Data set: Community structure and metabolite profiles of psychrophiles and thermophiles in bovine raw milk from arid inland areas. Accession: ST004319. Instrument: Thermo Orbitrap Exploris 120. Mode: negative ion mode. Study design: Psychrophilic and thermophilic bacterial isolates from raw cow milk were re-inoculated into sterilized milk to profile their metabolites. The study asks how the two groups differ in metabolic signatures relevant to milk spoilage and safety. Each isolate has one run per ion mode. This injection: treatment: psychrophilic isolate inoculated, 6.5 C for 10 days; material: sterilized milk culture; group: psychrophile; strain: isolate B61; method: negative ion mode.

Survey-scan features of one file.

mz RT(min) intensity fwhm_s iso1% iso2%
107.248 6.52 2.7e5 3 - -
269.213 6.53 4.2e5 3 17 -
271.228 6.53 3.1e5 5 - -
247.171 6.54 1.3e6 2 17 -
587.127 6.54 2.5e5 42 - -
917.196 6.55 1.5e6 3 - -
543.136 6.55 4.4e5 3 35 -
295.228 6.55 3.1e5 9 21 -
855.188 6.55 3.0e5 11 31 -
982.207 6.55 6.6e5 9 - -
223.029 6.55 4.2e5 3 - -
373.046 6.56 4.7e5 2 29 17
981.209 6.57 1.5e6 3 - -
360.276 6.57 2.6e5 2 28 -
233.989 6.57 2.5e5 3 - -
663.159 6.57 2.9e5 6 - -
447.183 6.58 1.3e6 2 29 41
457.212 6.58 1.2e6 2 31 13
393.196 6.58 1.2e6 2 28 13
474.202 6.58 1.1e6 2 31 14
199.171 6.58 7.9e5 3 13 -
419.051 6.58 4.5e5 3 25 21
134.895 6.58 3.8e6 19 - -
116.929 6.58 2.2e6 16 - -
411.206 6.58 3.9e5 2 25 -
353.213 6.59 2.0e6 2 26 3
444.250 6.59 4.3e5 31 - -
727.171 6.60 2.4e5 7 27 -
371.066 6.61 8.6e5 3 26 17
100.934 6.61 7.5e5 2 - -
297.048 6.61 2.1e5 3 - -
443.248 6.62 1.1e6 30 - -
269.249 6.62 2.6e5 7 23 -
667.390 6.63 4.1e5 2 38 -
100.934 6.64 7.4e5 6 - -
135.895 6.64 4.9e5 15 - -
791.183 6.64 2.8e5 6 - -
116.929 6.65 2.5e6 5 - -
855.195 6.66 3.1e5 5 35 -
919.207 6.67 3.2e5 5 32 -
415.232 6.67 2.6e5 2 27 -
132.900 6.67 2.3e5 34 - -
611.454 6.68 5.2e5 3 41 -
299.260 6.69 1.8e6 3 19 -
983.219 6.69 2.9e5 4 27 -
403.307 6.70 4.6e5 7 - -
681.406 6.71 7.1e5 2 48 -
165.041 6.72 1.4e7 3 5 8
166.041 6.72 1.4e6 2 9 -
149.010 6.72 1.0e6 3 - -
387.098 6.72 9.5e5 3 35 19
433.103 6.72 9.4e5 2 32 21
269.213 6.72 5.3e5 3 23 -
423.074 6.72 4.8e5 3 31 53
477.362 6.72 2.8e6 2 33 4
117.929 6.72 7.2e5 4 - -
477.305 6.73 5.7e5 2 30 -
653.422 6.73 4.6e5 2 41 -
465.305 6.73 6.0e6 2 30 4
475.347 6.74 4.7e5 2 33 -
647.432 6.74 3.1e5 2 47 -
772.559 6.74 4.2e5 8 - -
822.580 6.74 2.7e5 10 - -
591.464 6.75 2.4e5 9 - -
443.350 6.75 2.1e5 9 - -
369.159 6.76 3.8e6 44 - -
205.160 6.76 5.5e5 2 - -
830.593 6.76 1.8e6 22 - -
491.342 6.76 5.7e5 28 43 -
859.627 6.76 2.9e5 17 - -
460.281 6.76 2.5e5 19 - -
374.291 6.76 2.1e5 2 - -
377.298 6.76 2.1e5 4 - -
857.677 6.77 1.8e6 20 52 -
680.443 6.77 6.9e5 2 44 -
834.617 6.77 4.8e5 20 - -
655.390 6.77 2.9e5 2 41 -
283.171 6.77 2.3e5 2 - -
479.321 6.77 2.9e6 4 29 -
619.422 6.77 4.9e5 9 38 -
726.547 6.77 2.3e5 13 - -
805.581 6.78 4.0e5 19 69 -
687.384 6.78 2.7e5 2 40 -
606.443 6.78 1.2e6 2 39 -
371.224 6.78 5.8e5 3 24 -
742.543 6.78 2.9e5 25 - -
325.218 6.78 2.2e5 2 - -
250.145 6.79 5.2e6 3 15 -
467.321 6.79 8.0e5 2 32 -
588.432 6.79 7.4e5 3 41 -
511.347 6.79 4.6e5 2 - -
201.041 6.80 3.9e5 23 - -
576.432 6.80 3.5e6 2 36 7
311.202 6.80 9.6e5 2 23 -
551.342 6.80 8.1e5 2 34 -
831.661 6.80 7.0e5 19 58 -
445.222 6.80 5.6e5 25 - -
592.369 6.80 5.4e5 2 35 -
859.686 6.80 4.9e5 17 - -
700.531 6.80 3.4e5 18 - -
716.525 6.80 2.3e5 23 - -
860.638 6.80 2.2e5 20 - -
832.609 6.81 3.0e6 21 48 -
831.597 6.81 8.8e5 22 - -
459.279 6.81 6.9e5 20 - -
551.309 6.81 3.8e5 6 46 -
714.510 6.81 3.8e5 21 - -
603.407 6.81 2.2e5 8 - -
455.251 6.81 3.5e6 35 - -
804.577 6.81 8.3e5 22 - -
731.545 6.81 2.5e5 15 - -
788.548 6.81 2.2e5 20 - -
472.241 6.81 2.1e5 25 - -
491.324 6.81 1.9e6 4 - -
297.244 6.82 1.8e6 3 18 -
845.680 6.82 2.3e5 14 75 -
629.520 6.82 2.3e5 4 - -
858.624 6.83 5.3e5 20 - -
546.421 6.83 1.2e6 2 35 -
618.442 6.83 8.9e5 3 28 -
694.457 6.83 8.2e5 2 - -
695.467 6.83 6.7e5 17 37 -
409.245 6.83 4.1e5 23 - -
331.268 6.83 2.5e5 20 - -
349.224 6.83 2.2e5 2 - -
347.172 6.84 6.3e6 2 20 6
301.166 6.84 7.7e5 3 14 -
337.143 6.84 4.4e5 3 - -
323.172 6.84 4.3e5 2 - -
492.326 6.84 6.0e5 4 - -
652.411 6.85 3.0e5 2 - -
586.416 6.85 3.1e5 4 36 -
423.218 6.86 2.7e5 2 - -
868.649 6.87 2.2e5 21 - -
548.400 6.87 1.7e6 2 43 -
768.564 6.87 3.0e5 18 - -
456.253 6.88 1.0e6 32 - -
333.050 6.88 2.5e5 40 - -
481.336 6.88 1.4e6 3 30 -
730.972 6.88 4.1e5 15 - -
537.229 6.88 2.7e5 2 - -
722.472 6.89 4.9e5 13 - -
539.245 6.89 2.6e5 2 - -
735.982 6.89 2.5e5 5 - -
609.405 6.89 2.3e5 1 - -
602.447 6.89 2.5e6 4 37 -
299.202 6.89 1.2e6 3 26 -
631.478 6.89 7.2e5 2 37 -
395.190 6.90 3.5e5 3 - -
457.249 6.90 2.9e5 23 - -
766.541 6.90 2.5e5 22 - -
671.468 6.90 1.4e6 36 - -
730.542 6.90 5.5e5 22 - -
457.369 6.90 2.9e5 9 - -
493.336 6.91 1.3e7 2 32 4
239.060 6.91 7.0e5 3 - -
395.390 6.91 2.8e5 35 - -
287.045 6.91 2.2e5 32 - -
590.448 6.91 2.4e6 5 33 9
647.468 6.91 6.1e5 29 - -
447.219 6.91 2.8e5 21 - -
377.298 6.91 2.6e5 6 - -
620.458 6.91 1.1e6 5 43 -
791.510 6.92 2.3e5 2 - -
632.457 6.92 1.3e6 3 41 -
405.304 6.92 6.9e5 19 - -
576.432 6.93 2.6e5 4 - -
465.342 6.93 4.2e5 5 31 -
688.357 6.93 2.5e5 2 - -
588.432 6.94 1.2e7 2 36 -
114.934 6.94 1.4e6 10 - -
722.974 6.94 4.0e5 14 - -
313.275 6.94 2.2e5 8 - -
767.562 6.94 5.1e5 18 - -
861.551 6.94 2.6e5 19 50 -
515.218 6.94 2.5e5 21 - -
505.394 6.95 4.2e7 2 31 5
508.392 6.95 5.7e5 2 - -
646.474 6.95 5.5e5 6 - -
605.320 6.95 5.3e5 2 42 -
487.344 6.95 4.4e5 3 37 -
723.982 6.95 4.2e5 23 55 -
681.453 6.95 3.7e5 2 46 -
749.531 6.95 2.2e5 34 47 -
503.378 6.95 2.8e6 2 36 -
673.483 6.95 1.3e6 37 - -
628.463 6.95 1.1e6 3 41 -
370.161 6.95 9.6e5 41 - -
756.563 6.95 7.6e5 39 41 -
355.322 6.95 5.6e5 34 26 -
730.471 6.95 4.7e5 15 - -
507.354 6.95 3.8e5 3 - -
591.469 6.95 3.4e5 4 59 -
648.470 6.95 2.8e5 12 - -
377.298 6.95 2.5e5 30 - -
710.473 6.96 3.5e5 4 - -
700.444 6.96 2.2e5 2 49 -
711.477 6.96 2.6e5 4 - -
885.552 6.97 3.7e5 16 - -
731.476 6.97 2.7e5 14 - -
375.258 6.97 2.3e5 36 - -
495.352 6.97 9.1e6 2 33 4
604.463 6.97 7.9e6 3 36 8
672.470 6.97 5.5e5 34 - -
674.484 6.97 4.5e5 22 63 -
729.546 6.97 4.4e5 31 - -
380.273 6.97 3.7e5 34 - -
539.356 6.97 3.4e5 2 - -
423.218 6.97 2.4e5 2 - -
700.496 6.97 2.1e5 20 - -
600.432 6.98 1.5e6 3 37 -
475.344 6.98 5.6e5 5 34 -
291.182 6.98 4.9e5 3 - -
697.484 6.98 3.7e5 25 - -
783.593 6.98 2.7e5 28 - -
337.188 6.99 1.5e6 2 20 -
708.474 6.99 1.3e6 2 43 -
519.373 6.99 9.7e5 2 26 -
800.591 6.99 7.0e5 16 50 -
453.272 6.99 2.3e5 4 - -
658.474 6.99 2.2e5 4 - -
665.468 6.99 1.1e6 2 37 -
223.029 6.99 5.3e5 6 - -
560.437 6.99 3.1e5 3 - -
297.048 6.99 2.9e5 6 - -
369.338 6.99 2.5e5 18 - -
701.512 6.99 2.2e5 26 - -
433.263 7.00 2.6e5 5 - -
735.481 7.00 2.1e5 13 - -
572.436 7.00 2.0e6 3 33 -
497.280 7.00 5.7e5 5 42 -
299.260 7.00 3.7e5 3 - -
625.415 7.01 3.8e6 2 46 11
634.473 7.01 1.8e6 5 34 -
451.274 7.01 1.8e6 5 36 -
487.251 7.01 2.6e5 4 - -
699.500 7.01 3.9e5 32 - -
624.432 7.01 2.2e5 3 - -
589.413 7.02 4.7e5 2 - -
371.156 7.02 4.4e5 37 - -
116.924 7.02 2.6e5 2 - -
734.491 7.02 2.4e5 2 - -
590.447 7.03 2.2e7 2 36 8
642.479 7.03 2.6e6 3 41 11
323.154 7.03 1.4e6 2 22 13
580.340 7.03 5.4e5 2 39 -
650.469 7.03 4.9e5 2 38 -
690.373 7.03 4.6e5 3 54 -
584.436 7.03 6.7e5 3 33 -
577.416 7.03 3.2e5 2 - -
419.320 7.03 2.8e5 2 - -
117.929 7.04 4.6e6 11 - -
116.934 7.05 2.7e5 7 - -
722.491 7.05 2.9e6 2 44 19
646.474 7.05 4.2e5 3 - -
602.447 7.06 6.0e6 7 39 -
455.267 7.06 5.1e5 2 - -
479.357 7.06 4.1e5 3 - -
116.923 7.06 2.7e5 4 - -
467.448 7.06 2.5e5 24 - -
569.388 7.06 2.3e5 1 - -
700.415 7.06 2.1e5 14 - -
447.065 7.06 7.6e5 3 39 27
529.281 7.07 2.0e6 2 33 7
614.447 7.07 1.5e6 2 37 -
872.521 7.08 2.6e5 16 - -
301.218 7.08 4.1e5 3 - -
885.510 7.08 3.2e5 2 - -
377.305 7.08 3.1e5 44 - -
576.431 7.09 4.1e5 2 - -
539.245 7.09 3.8e5 2 42 -
574.452 7.09 1.3e7 3 37 7
369.243 7.09 2.5e6 3 25 -
493.071 7.09 4.0e5 2 - -
494.071 7.09 2.1e5 2 - -
618.478 7.10 2.8e7 3 38 9
718.404 7.10 1.1e6 2 41 19
674.376 7.10 3.5e5 2 - -
604.463 7.10 6.1e6 2 35 8
381.208 7.10 3.3e5 7 - -
409.406 7.10 2.1e5 37 - -
423.327 7.11 1.3e7 5 32 6
588.430 7.11 5.5e5 2 - -
727.630 7.11 2.4e5 16 - -
591.431 7.12 7.0e6 3 34 10
630.478 7.12 3.1e6 6 38 11
628.463 7.12 4.1e5 3 - -
722.472 7.12 3.3e5 11 - -
691.356 7.12 2.5e5 2 - -
117.929 7.12 5.3e6 5 - -
736.506 7.12 6.9e5 2 42 29
584.437 7.12 3.5e5 2 38 -
753.546 7.12 2.2e5 4 - -
118.927 7.13 1.5e6 12 - -
223.029 7.13 6.2e5 3 - -
586.452 7.13 6.6e6 3 38 8
677.505 7.13 2.6e5 2 - -
686.377 7.14 3.0e5 2 - -
675.502 7.14 2.9e5 4 - -
583.405 7.14 2.5e5 1 43 -
598.452 7.14 6.6e5 3 38 -
573.420 7.14 4.0e5 3 33 -
116.934 7.14 3.4e5 4 - -
295.265 7.14 3.3e5 5 - -
118.927 7.15 1.5e6 1 - -
648.491 7.15 2.3e5 2 - -
642.479 7.16 4.3e5 5 47 -
433.336 7.17 3.3e6 2 28 -
299.260 7.17 7.7e5 5 23 -
656.494 7.17 5.0e5 6 40 -
297.244 7.17 4.9e5 3 19 -
616.463 7.17 8.9e6 3 38 -
644.494 7.17 2.2e6 4 45 10
408.219 7.18 4.8e5 13 33 -
842.511 7.18 4.7e5 2 48 -
716.389 7.18 2.9e5 3 43 -
660.490 7.18 2.1e6 3 33 -
277.218 7.18 1.2e6 3 26 -
531.410 7.18 1.2e6 3 36 -
465.432 7.18 2.6e5 25 - -
533.426 7.19 5.4e6 3 36 6
609.494 7.19 3.8e5 3 57 -
555.338 7.19 2.2e5 2 - -
815.500 7.20 2.6e5 3 - -
527.182 7.20 7.4e5 24 - -
930.610 7.20 2.2e5 25 - -
493.070 7.21 3.7e5 2 36 -
327.291 7.21 2.5e5 5 - -
693.501 7.21 2.6e5 2 - -
625.416 7.22 2.4e6 2 38 10
325.218 7.22 2.4e6 3 26 -
598.452 7.22 5.9e5 3 39 -
679.485 7.22 4.2e5 3 - -
528.183 7.22 3.3e5 19 - -
547.405 7.22 2.6e5 2 - -
426.794 7.23 5.1e5 3 - -
116.923 7.23 4.0e5 9 - -
600.468 7.24 6.7e6 3 40 8
426.292 7.24 1.0e6 3 - -
700.391 7.24 2.3e5 2 - -
311.296 7.25 2.1e5 13 - -
630.479 7.25 2.9e6 4 40 -
313.079 7.25 1.9e6 5 21 15
655.161 7.25 1.6e6 5 49 48
339.234 7.25 2.6e5 2 - -
239.060 7.26 2.3e7 2 - -
223.029 7.26 8.6e6 2 - -
165.041 7.26 4.1e6 3 4 8
240.060 7.26 3.1e6 3 9 8
507.123 7.26 2.9e6 2 43 26
497.094 7.26 1.3e6 2 37 64
822.541 7.26 6.9e5 2 48 -
634.473 7.26 6.1e5 3 52 -
166.041 7.26 4.9e5 2 - -
149.010 7.26 4.5e5 3 - -
241.057 7.26 2.3e6 2 - -
224.027 7.26 1.3e6 2 - -
225.026 7.26 8.3e5 2 - -
674.508 7.27 1.5e6 2 41 15
562.225 7.27 2.4e5 24 - -
597.421 7.27 2.4e5 3 - -
588.468 7.27 3.3e6 5 36 8
691.400 7.27 2.3e5 3 82 -
646.475 7.27 2.3e5 4 - -
171.103 7.27 2.1e5 2 - -
351.203 7.28 5.2e6 3 19 6
305.198 7.28 1.8e6 2 16 -
573.420 7.28 1.1e6 3 30 -
670.510 7.28 3.7e5 3 - -
341.175 7.28 3.5e5 2 - -
591.466 7.28 2.7e5 6 - -
363.203 7.29 1.2e7 3 23 6
317.198 7.29 2.5e6 3 22 8
632.495 7.29 1.2e6 3 37 -
353.175 7.29 8.6e5 3 20 38
355.228 7.29 7.0e5 2 23 -
118.933 7.29 5.9e5 16 - -
575.437 7.29 1.9e6 3 34 -
662.506 7.29 4.3e5 4 54 -
401.234 7.29 3.3e5 3 - -
707.282 7.29 2.2e5 28 - -
618.479 7.30 2.6e6 3 33 8
447.352 7.30 8.0e5 3 37 -
116.923 7.30 4.1e5 4 - -
686.429 7.30 2.2e5 15 - -
845.652 7.30 2.1e5 4 - -
434.289 7.30 2.1e5 3 - -
116.936 7.30 2.1e5 4 - -
669.490 7.30 2.1e5 3 - -
587.436 7.30 6.0e5 2 38 -
297.244 7.30 5.5e5 3 - -
806.549 7.30 3.8e5 2 - -
915.602 7.30 2.6e5 7 61 -
631.305 7.30 2.1e5 34 - -
612.468 7.31 3.3e5 3 47 -
564.345 7.31 1.8e6 2 42 7
674.485 7.31 3.2e5 11 60 -
327.234 7.31 3.0e5 3 - -
227.202 7.32 2.5e6 3 16 -
559.478 7.32 2.0e6 3 37 12
